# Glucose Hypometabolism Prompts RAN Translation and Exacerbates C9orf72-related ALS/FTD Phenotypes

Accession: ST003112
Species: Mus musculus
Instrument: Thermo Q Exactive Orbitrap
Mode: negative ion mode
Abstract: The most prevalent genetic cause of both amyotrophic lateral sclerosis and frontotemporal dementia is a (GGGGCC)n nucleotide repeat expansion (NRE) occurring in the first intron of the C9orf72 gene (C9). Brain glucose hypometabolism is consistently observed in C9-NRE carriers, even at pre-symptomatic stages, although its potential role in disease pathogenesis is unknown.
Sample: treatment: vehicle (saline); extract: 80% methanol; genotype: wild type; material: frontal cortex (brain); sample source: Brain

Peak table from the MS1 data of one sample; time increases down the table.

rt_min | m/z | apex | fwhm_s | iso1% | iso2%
12.32 | 608.835 | 7.0e4 | 23 | - | -
12.32 | 193.035 | 4.5e4 | 12 | - | -
12.32 | 246.073 | 4.0e4 | 11 | - | -
12.32 | 330.879 | 3.8e4 | 20 | - | -
12.32 | 194.574 | 3.5e4 | 13 | - | -
12.32 | 195.321 | 3.5e4 | 9 | - | -
12.32 | 308.978 | 3.3e4 | 7 | - | -
12.34 | 194.873 | 2.1e5 | 12 | - | -
12.34 | 176.927 | 1.7e5 | 15 | - | -
12.34 | 398.885 | 1.6e5 | 15 | - | -
12.34 | 122.025 | 1.5e5 | 34 | - | -
12.34 | 162.020 | 1.1e5 | 66 | - | -
12.34 | 176.873 | 7.5e4 | 14 | - | -
12.34 | 176.946 | 5.5e4 | 13 | - | -
12.34 | 121.039 | 5.1e4 | 51 | - | -
12.34 | 184.061 | 4.5e4 | 47 | - | -
12.34 | 273.001 | 4.1e4 | 6 | - | -
12.34 | 171.139 | 4.1e4 | 48 | - | -
12.34 | 117.075 | 2.9e4 | 47 | - | -
12.37 | 252.018 | 2.8e5 | 14 | - | -
12.37 | 173.009 | 2.3e5 | 18 | - | -
12.37 | 130.022 | 1.3e5 | 28 | - | -
12.37 | 147.023 | 9.4e4 | 8 | - | -
12.37 | 216.013 | 8.3e4 | 25 | - | -
12.37 | 146.025 | 8.2e4 | 217 | - | -
12.37 | 522.942 | 4.8e4 | 12 | - | -
12.37 | 170.046 | 4.6e4 | 6 | - | -
12.37 | 127.997 | 3.2e4 | 52 | - | -
12.37 | 618.785 | 2.9e4 | 9 | - | -
12.39 | 157.050 | 7.0e4 | 334 | - | -
12.39 | 152.996 | 4.4e4 | 46 | - | -
12.39 | 342.983 | 4.4e4 | 9 | - | -
12.39 | 234.007 | 3.3e4 | 10 | - | -
12.39 | 157.062 | 2.6e4 | 36 | - | -
12.39 | 421.024 | 2.5e4 | 10 | - | -
12.41 | 73.029 | 2.9e5 | 18 | - | -
12.41 | 103.040 | 1.8e5 | 22 | - | -
12.41 | 214.996 | 8.7e4 | 14 | - | -
12.41 | 302.056 | 7.6e4 | 9 | - | -
12.41 | 198.959 | 5.8e4 | 27 | - | -
12.41 | 96.955 | 4.4e4 | 14 | - | -
12.41 | 119.039 | 3.7e4 | 51 | - | -
12.41 | 199.170 | 3.1e4 | 27 | - | -
12.41 | 143.046 | 2.5e4 | 36 | - | -
12.43 | 151.051 | 5.7e4 | 310 | - | -
12.43 | 251.996 | 4.8e4 | 10 | - | -
12.43 | 100.040 | 4.0e4 | 243 | - | -
12.43 | 99.045 | 3.0e4 | 38 | - | -
12.43 | 240.970 | 2.8e4 | 22 | - | -
12.43 | 209.012 | 2.4e4 | 10 | - | -
12.45 | 356.999 | 2.5e5 | 17 | - | -
12.45 | 113.024 | 1.1e5 | 57 | - | -
12.45 | 289.115 | 1.1e5 | 10 | - | -
12.45 | 363.037 | 9.0e4 | 10 | - | -
12.45 | 290.034 | 7.5e4 | 14 | - | -
12.45 | 125.900 | 6.3e4 | 6 | - | -
12.45 | 88.988 | 6.1e4 | 50 | - | -
12.45 | 94.990 | 5.1e4 | 41 | - | -
12.45 | 454.976 | 4.7e4 | 14 | - | -
12.45 | 116.934 | 4.5e4 | 40 | - | -
12.45 | 128.030 | 4.5e4 | 23 | - | -
12.45 | 261.037 | 4.3e4 | 13 | - | -
12.45 | 154.051 | 4.1e4 | 314 | - | -
12.45 | 706.812 | 3.9e4 | 19 | - | -
12.45 | 150.002 | 3.6e4 | 36 | - | -
12.45 | 117.052 | 3.0e4 | 13 | - | -
12.45 | 387.092 | 3.0e4 | 10 | - | -
12.45 | 339.036 | 2.6e4 | 25 | - | -
12.45 | 159.004 | 2.3e4 | 13 | - | -
12.45 | 180.066 | 2.2e4 | 14 | - | -
12.47 | 261.028 | 1.8e5 | 13 | - | -
12.47 | 252.992 | 1.5e5 | 13 | - | -
12.47 | 195.020 | 8.9e4 | 13 | - | -
12.47 | 189.051 | 7.7e4 | 14 | - | -
12.47 | 147.077 | 5.8e4 | 9 | - | -
12.47 | 113.035 | 4.8e4 | 65 | - | -
12.47 | 135.050 | 3.3e4 | 48 | - | -
12.47 | 155.071 | 2.9e4 | 52 | - | -
12.47 | 538.818 | 2.9e4 | 23 | - | -
12.47 | 129.032 | 2.7e4 | 33 | - | -
12.47 | 365.053 | 2.7e4 | 8 | - | -
12.49 | 190.018 | 3.0e5 | 19 | - | -
12.49 | 116.035 | 2.9e5 | 5 | 6 | -
12.49 | 142.998 | 3.0e4 | 30 | - | -
12.49 | 115.015 | 2.8e4 | 36 | - | -
12.49 | 92.975 | 2.6e4 | 42 | - | -
12.49 | 133.052 | 2.5e4 | 38 | - | -
12.51 | 135.945 | 1.0e5 | 39 | - | -
12.51 | 312.977 | 5.9e4 | 15 | - | -
12.51 | 116.983 | 5.8e4 | 48 | - | -
12.51 | 163.025 | 5.8e4 | 62 | - | -
12.51 | 128.040 | 5.2e4 | 30 | - | -
12.51 | 482.101 | 5.0e4 | 10 | - | -
12.51 | 89.027 | 5.0e4 | 31 | - | -
12.51 | 314.993 | 2.8e4 | 18 | - | -
12.51 | 444.090 | 2.6e4 | 10 | - | -
12.51 | 370.978 | 2.5e4 | 10 | - | -
12.53 | 287.994 | 1.9e5 | 14 | - | -
12.53 | 245.012 | 1.0e5 | 13 | - | -
12.53 | 304.991 | 1.0e5 | 33 | - | -
12.53 | 296.977 | 7.3e4 | 16 | - | -
12.53 | 534.803 | 5.6e4 | 30 | - | -
12.53 | 137.940 | 4.4e4 | 37 | - | -
12.53 | 125.900 | 4.4e4 | 8 | - | -
12.53 | 632.780 | 4.1e4 | 21 | - | -
12.53 | 215.993 | 3.8e4 | 13 | - | -
12.53 | 171.020 | 3.4e4 | 27 | - | -
12.53 | 134.025 | 2.4e4 | 25 | - | -
12.53 | 127.998 | 2.2e4 | 27 | - | -
12.53 | 165.030 | 2.2e4 | 33 | - | -
12.56 | 196.894 | 2.5e5 | 22 | - | -
12.56 | 122.025 | 1.6e5 | 21 | - | -
12.56 | 279.566 | 1.5e5 | 14 | 22 | -
12.56 | 266.967 | 4.1e4 | 17 | - | -
12.56 | 259.013 | 3.5e4 | 12 | - | -
12.56 | 342.989 | 2.9e4 | 12 | - | -
12.56 | 197.895 | 2.4e4 | 21 | - | -
12.58 | 241.059 | 1.3e5 | 30 | - | -
12.58 | 149.944 | 2.5e4 | 51 | - | -
12.60 | 199.001 | 8.0e4 | 17 | - | -
12.60 | 432.856 | 7.2e4 | 28 | - | -
12.60 | 172.025 | 5.5e4 | 18 | - | -
12.60 | 139.007 | 5.4e4 | 35 | - | -
12.60 | 458.852 | 5.0e4 | 22 | - | -
12.60 | 532.840 | 3.7e4 | 22 | - | -
12.60 | 137.986 | 3.6e4 | 32 | - | -
12.60 | 158.910 | 2.4e4 | 33 | - | -
12.60 | 436.827 | 2.3e4 | 28 | - | -
12.60 | 189.040 | 2.3e4 | 19 | - | -
12.62 | 112.023 | 2.3e4 | 30 | - | -
12.64 | 434.864 | 4.0e4 | 30 | - | -
12.64 | 273.008 | 2.8e4 | 13 | - | -
12.64 | 113.061 | 2.4e4 | 52 | - | -
12.64 | 630.817 | 2.4e4 | 22 | - | -
12.64 | 119.069 | 2.2e4 | 32 | - | -
12.66 | 387.009 | 1.2e5 | 13 | - | -
12.66 | 314.064 | 7.4e4 | 12 | - | -
12.66 | 125.900 | 5.9e4 | 14 | - | -
12.69 | 435.118 | 2.5e5 | 13 | 18 | -
12.69 | 160.025 | 2.1e5 | 12 | - | -
12.69 | 208.018 | 8.9e4 | 36 | 25 | -
12.69 | 454.838 | 4.4e4 | 23 | - | -
12.69 | 89.047 | 3.2e4 | 28 | - | -
12.69 | 533.095 | 2.7e4 | 10 | - | -
12.69 | 128.073 | 2.5e4 | 90 | - | -
12.69 | 229.954 | 2.3e4 | 20 | - | -
12.69 | 426.913 | 2.1e4 | 18 | - | -
12.71 | 319.043 | 2.8e5 | 13 | 8 | -
12.71 | 170.997 | 1.5e5 | 38 | - | -
12.71 | 352.890 | 1.2e5 | 21 | - | -
12.71 | 135.034 | 3.4e4 | 17 | - | -
12.71 | 256.917 | 2.6e4 | 18 | - | -
12.71 | 274.872 | 2.2e4 | 14 | - | -
12.73 | 417.020 | 7.8e4 | 12 | - | -
12.73 | 378.886 | 2.3e4 | 21 | - | -
12.75 | 394.846 | 1.8e5 | 17 | 11 | -
12.75 | 236.902 | 1.4e5 | 21 | - | -
12.75 | 374.846 | 7.1e4 | 14 | - | -
12.75 | 255.912 | 5.8e4 | 19 | - | -
12.75 | 331.984 | 4.9e4 | 16 | - | -
12.75 | 421.065 | 3.2e4 | 14 | - | -
12.75 | 454.813 | 2.8e4 | 13 | - | -
12.75 | 328.937 | 2.6e4 | 17 | - | -
12.77 | 425.080 | 3.4e5 | 12 | 15 | 8
12.77 | 252.924 | 2.2e5 | 16 | - | -
12.77 | 312.891 | 9.9e4 | 13 | - | -
12.77 | 392.857 | 7.6e4 | 14 | - | -
12.77 | 332.890 | 7.5e4 | 16 | - | -
12.77 | 523.057 | 7.2e4 | 10 | - | -
12.77 | 272.924 | 6.3e4 | 16 | - | -
12.77 | 296.869 | 4.6e4 | 17 | - | -
12.77 | 336.886 | 4.6e4 | 23 | - | -
12.77 | 350.901 | 4.3e4 | 14 | - | -
12.77 | 346.947 | 3.6e4 | 17 | - | -
12.77 | 227.032 | 3.5e4 | 9 | - | -
12.77 | 410.867 | 3.4e4 | 13 | - | -
12.77 | 316.876 | 3.0e4 | 17 | - | -
12.77 | 302.064 | 2.6e4 | 8 | - | -
12.77 | 202.943 | 2.5e4 | 21 | - | -
12.77 | 434.813 | 2.4e4 | 10 | - | -
12.77 | 200.943 | 2.3e4 | 18 | - | -
12.80 | 234.913 | 1.3e5 | 16 | - | -
12.80 | 330.901 | 9.9e4 | 12 | - | -
12.80 | 315.879 | 5.4e4 | 14 | - | -
12.80 | 220.046 | 4.7e4 | 9 | - | -
12.80 | 256.910 | 4.6e4 | 20 | - | -
12.80 | 356.861 | 4.5e4 | 22 | - | -
12.80 | 204.999 | 3.4e4 | 30 | - | -
12.80 | 190.035 | 2.9e4 | 23 | - | -
12.80 | 276.895 | 2.7e4 | 17 | - | -
12.80 | 253.923 | 2.4e4 | 13 | - | -
12.80 | 408.878 | 2.3e4 | 9 | - | -
12.80 | 193.014 | 2.2e4 | 23 | - | -
12.82 | 240.018 | 2.6e5 | 10 | - | -
12.82 | 161.009 | 4.7e4 | 14 | - | -
12.82 | 145.007 | 4.4e4 | 8 | - | -
12.82 | 390.954 | 3.5e4 | 17 | - | -
12.82 | 280.909 | 2.8e4 | 16 | - | -
12.82 | 337.995 | 2.6e4 | 10 | - | -
12.82 | 348.912 | 2.4e4 | 10 | - | -
12.82 | 200.056 | 2.2e4 | 27 | - | -
12.84 | 242.991 | 2.1e5 | 8 | - | -
12.84 | 284.947 | 1.2e5 | 9 | - | -
12.84 | 194.906 | 3.5e4 | 16 | - | -
12.84 | 298.931 | 2.8e4 | 21 | - | -
12.86 | 271.033 | 1.2e5 | 18 | - | -
12.86 | 398.955 | 5.2e4 | 8 | - | -
12.86 | 449.033 | 4.1e4 | 8 | - | -
12.86 | 369.010 | 4.0e4 | 14 | - | -
12.86 | 150.056 | 3.1e4 | 38 | - | -
12.86 | 250.144 | 2.9e4 | 54 | - | -
12.86 | 436.965 | 2.8e4 | 5 | - | -
12.88 | 125.900 | 5.0e4 | 25 | - | -
12.88 | 414.977 | 2.7e4 | 5 | - | -
12.88 | 142.014 | 2.7e4 | 36 | - | -
12.88 | 686.123 | 2.2e4 | 8 | - | -
12.90 | 71.014 | 1.8e5 | 5 | - | -
12.90 | 122.025 | 1.6e5 | 39 | - | -
12.90 | 272.947 | 1.2e5 | 9 | - | -
12.90 | 119.039 | 3.4e4 | 26 | - | -
12.90 | 266.967 | 3.2e4 | 5 | - | -
12.90 | 210.007 | 2.5e4 | 6 | - | -
12.90 | 256.236 | 2.4e4 | 156 | - | -
12.90 | 271.105 | 2.2e4 | 41 | - | -
12.92 | 168.990 | 2.4e5 | 11 | - | -
12.92 | 482.009 | 8.5e4 | 14 | - | -
12.92 | 519.993 | 3.5e4 | 11 | - | -
12.92 | 677.962 | 3.0e4 | 5 | - | -
12.94 | 116.007 | 3.1e5 | 5 | - | -
12.94 | 116.035 | 3.0e5 | 87 | - | -
12.94 | 121.031 | 2.5e5 | 238 | 15 | -
12.94 | 238.977 | 8.8e4 | 16 | - | -
12.94 | 72.993 | 8.6e4 | 6 | - | -
12.94 | 579.986 | 6.8e4 | 12 | - | -
12.94 | 558.003 | 5.0e4 | 10 | - | -
12.94 | 115.076 | 4.1e4 | 41 | - | -
12.94 | 440.027 | 3.3e4 | 12 | - | -
12.96 | 133.006 | 2.5e5 | 12 | - | -
12.96 | 384.032 | 1.4e5 | 15 | - | -
12.96 | 151.061 | 6.6e4 | 56 | - | -
12.96 | 156.066 | 6.3e4 | 329 | - | -
12.96 | 91.028 | 5.9e4 | 87 | - | -
12.96 | 133.224 | 5.0e4 | 7 | - | -
12.96 | 165.067 | 4.5e4 | 310 | - | -
12.96 | 114.998 | 4.1e4 | 20 | - | -
12.96 | 333.026 | 3.3e4 | 12 | - | -
12.96 | 109.029 | 3.2e4 | 97 | - | -
12.96 | 96.987 | 2.8e4 | 9 | - | -
12.99 | 137.035 | 9.4e4 | 38 | - | -
12.99 | 351.037 | 4.6e4 | 7 | - | -
12.99 | 171.102 | 4.5e4 | 320 | - | -
12.99 | 420.091 | 4.0e4 | 7 | - | -
12.99 | 350.949 | 3.8e4 | 7 | - | -
12.99 | 119.030 | 3.7e4 | 11 | - | -
12.99 | 152.071 | 3.2e4 | 41 | - | -
12.99 | 226.996 | 3.0e4 | 9 | - | -
12.99 | 121.041 | 2.9e4 | 46 | - | -
13.01 | 115.040 | 2.0e5 | 63 | 6 | -
13.01 | 725.107 | 1.5e5 | 9 | 28 | -
13.01 | 215.017 | 9.0e4 | 11 | - | -
13.01 | 252.973 | 9.0e4 | 14 | - | -
13.01 | 145.062 | 8.2e4 | 74 | - | -
13.01 | 290.981 | 8.1e4 | 9 | - | -
13.01 | 100.004 | 6.2e4 | 337 | - | -
13.01 | 303.012 | 5.8e4 | 10 | - | -
13.01 | 147.020 | 5.6e4 | 280 | - | -
13.01 | 496.072 | 5.2e4 | 9 | - | -
13.01 | 823.083 | 4.1e4 | 5 | - | -
13.01 | 401.029 | 3.6e4 | 12 | - | -
13.03 | 464.946 | 2.0e5 | 9 | - | -
13.03 | 72.993 | 1.1e5 | 10 | - | -
13.03 | 289.017 | 8.6e4 | 7 | - | -
13.03 | 127.003 | 7.2e4 | 46 | - | -
13.03 | 141.030 | 5.1e4 | 311 | - | -
13.03 | 317.032 | 3.6e4 | 11 | - | -
13.03 | 97.029 | 3.4e4 | 9 | - | -
13.05 | 111.020 | 3.3e5 | 14 | - | -
13.05 | 267.035 | 1.6e5 | 10 | - | -
13.05 | 132.804 | 1.1e5 | 10 | - | -
13.05 | 114.056 | 8.4e4 | 275 | - | -
13.05 | 144.030 | 7.6e4 | 337 | - | -
13.05 | 156.998 | 7.6e4 | 313 | - | -
13.05 | 143.071 | 6.5e4 | 332 | - | -
13.05 | 139.015 | 5.5e4 | 164 | - | -
13.05 | 169.087 | 5.4e4 | 113 | - | -
13.05 | 140.046 | 3.8e4 | 24 | - | -
13.05 | 622.079 | 3.7e4 | 10 | - | -
13.05 | 119.025 | 3.3e4 | 68 | - | -
13.05 | 126.056 | 3.3e4 | 10 | - | -
13.07 | 349.021 | 2.7e5 | 14 | 10 | -
13.07 | 247.166 | 6.8e4 | 17 | - | -
13.07 | 348.025 | 5.9e4 | 16 | - | -
13.07 | 113.055 | 5.8e4 | 243 | - | -
13.07 | 159.010 | 4.1e4 | 11 | - | -
13.07 | 928.102 | 3.2e4 | 5 | - | -
13.07 | 237.980 | 2.6e4 | 15 | - | -
13.07 | 119.000 | 2.5e4 | 42 | - | -
13.09 | 536.068 | 1.4e5 | 11 | 19 | -
13.09 | 112.004 | 9.4e4 | 275 | - | -
13.09 | 535.036 | 9.1e4 | 15 | - | -
13.09 | 127.040 | 5.3e4 | 310 | - | -
13.09 | 138.031 | 2.3e4 | 54 | - | -
13.11 | 102.056 | 2.4e5 | 271 | - | -
13.11 | 315.957 | 7.1e4 | 14 | - | -
13.11 | 349.054 | 5.0e4 | 11 | - | -
13.11 | 157.014 | 3.2e4 | 27 | - | -
13.11 | 169.062 | 2.6e4 | 268 | - | -
13.11 | 173.045 | 2.1e4 | 6 | - | -
13.13 | 316.954 | 2.9e5 | 28 | - | -
13.13 | 357.070 | 1.3e5 | 11 | - | -
13.13 | 587.029 | 8.2e4 | 12 | - | -
13.13 | 393.044 | 6.4e4 | 12 | - | -
13.13 | 685.006 | 6.0e4 | 16 | - | -
13.13 | 141.019 | 5.8e4 | 20 | - | -
13.13 | 157.087 | 5.7e4 | 330 | - | -
13.13 | 194.996 | 5.5e4 | 14 | - | -
13.13 | 130.042 | 2.3e4 | 16 | - | -
13.15 | 394.930 | 8.8e4 | 18 | - | -
13.15 | 308.968 | 6.2e4 | 17 | - | -
13.15 | 133.226 | 2.8e4 | 8 | - | -
13.15 | 154.062 | 2.7e4 | 75 | - | -
13.17 | 391.946 | 5.4e4 | 19 | - | -
13.17 | 188.020 | 2.7e4 | 9 | - | -
13.17 | 325.041 | 2.3e4 | 8 | - | -
13.19 | 392.942 | 2.1e5 | 23 | - | -
13.19 | 182.997 | 1.1e5 | 13 | - | -
13.19 | 470.919 | 4.1e4 | 19 | - | -
13.19 | 210.007 | 2.8e4 | 11 | - | -
13.21 | 505.988 | 2.1e5 | 18 | 10 | -
13.21 | 231.014 | 5.1e4 | 8 | - | -
13.21 | 212.980 | 4.5e4 | 10 | - | -
13.21 | 150.980 | 3.2e4 | 8 | - | -
13.21 | 197.006 | 3.0e4 | 10 | - | -
13.21 | 336.887 | 2.5e4 | 45 | - | -
13.23 | 313.969 | 2.1e5 | 23 | - | -
13.23 | 742.067 | 1.2e5 | 14 | 27 | -
13.23 | 384.956 | 5.6e4 | 19 | - | -
13.23 | 116.983 | 4.3e4 | 96 | - | -
13.23 | 166.975 | 3.1e4 | 13 | - | -
13.23 | 209.009 | 3.1e4 | 27 | - | -
13.23 | 309.046 | 3.0e4 | 14 | - | -
13.23 | 334.879 | 3.0e4 | 22 | - | -
13.23 | 89.046 | 2.9e4 | 26 | - | -
13.23 | 157.033 | 2.6e4 | 77 | - | -
13.25 | 129.039 | 3.1e5 | 278 | - | -
13.25 | 235.991 | 1.4e5 | 23 | - | -
13.25 | 151.040 | 7.1e4 | 329 | - | -
13.25 | 114.972 | 6.1e4 | 21 | - | -
13.25 | 395.047 | 4.4e4 | 11 | - | -
13.25 | 128.040 | 4.0e4 | 136 | - | -
13.25 | 276.895 | 2.8e4 | 47 | - | -
13.25 | 185.056 | 2.2e4 | 96 | - | -
13.28 | 373.065 | 2.5e5 | 10 | 11 | -
13.28 | 415.021 | 4.4e4 | 10 | - | -
13.28 | 393.943 | 4.1e4 | 23 | - | -
13.30 | 402.994 | 1.3e5 | 14 | - | -
13.30 | 297.070 | 8.7e4 | 11 | - | -
13.30 | 128.030 | 3.1e4 | 8 | - | -
13.30 | 257.078 | 2.6e4 | 10 | - | -
13.30 | 435.118 | 2.4e4 | 18 | - | -
13.32 | 189.004 | 1.3e5 | 13 | - | -
13.32 | 314.880 | 1.1e5 | 36 | - | -
13.32 | 229.035 | 2.5e4 | 14 | - | -
13.32 | 286.033 | 2.4e4 | 13 | - | -
13.32 | 176.045 | 2.2e4 | 41 | - | -
13.34 | 254.913 | 2.4e5 | 41 | - | -
13.34 | 165.019 | 2.3e5 | 21 | 11 | -
13.34 | 318.094 | 6.3e4 | 12 | - | -
13.34 | 535.118 | 4.2e4 | 9 | - | -
13.34 | 195.030 | 2.9e4 | 35 | - | -
13.34 | 196.895 | 2.6e4 | 41 | - | -
13.34 | 202.072 | 2.5e4 | 107 | - | -
13.34 | 137.986 | 2.2e4 | 92 | - | -
13.36 | 398.955 | 3.7e4 | 9 | - | -
13.36 | 127.997 | 2.4e4 | 35 | - | -
13.36 | 259.036 | 2.1e4 | 6 | - | -
13.36 | 374.846 | 2.1e4 | 22 | - | -
13.38 | 356.999 | 2.3e5 | 13 | - | -
13.38 | 414.977 | 1.2e5 | 12 | - | -
13.38 | 519.051 | 6.8e4 | 9 | - | -
13.38 | 341.025 | 6.5e4 | 13 | - | -
13.38 | 416.965 | 6.2e4 | 12 | - | -
13.38 | 378.981 | 5.5e4 | 10 | - | -
13.38 | 432.987 | 3.8e4 | 14 | - | -
13.38 | 492.954 | 3.2e4 | 9 | - | -
13.38 | 566.105 | 2.2e4 | 8 | - | -
13.38 | 288.083 | 2.1e4 | 10 | - | -
13.40 | 174.017 | 5.5e4 | 49 | - | -
13.40 | 225.985 | 4.7e4 | 14 | - | -
13.40 | 318.989 | 4.1e4 | 10 | - | -
13.40 | 359.049 | 2.3e4 | 8 | - | -
13.43 | 127.003 | 6.0e4 | 17 | - | -
13.43 | 133.055 | 3.2e4 | 13 | - | -
13.43 | 467.044 | 3.1e4 | 9 | - | -
13.43 | 89.046 | 2.9e4 | 52 | - | -
13.43 | 510.964 | 2.1e4 | 9 | - | -
13.45 | 261.072 | 2.6e5 | 10 | 10 | -
13.45 | 243.062 | 9.7e4 | 10 | - | -
13.45 | 481.049 | 8.4e4 | 14 | 23 | -
13.45 | 390.953 | 3.3e4 | 22 | - | -
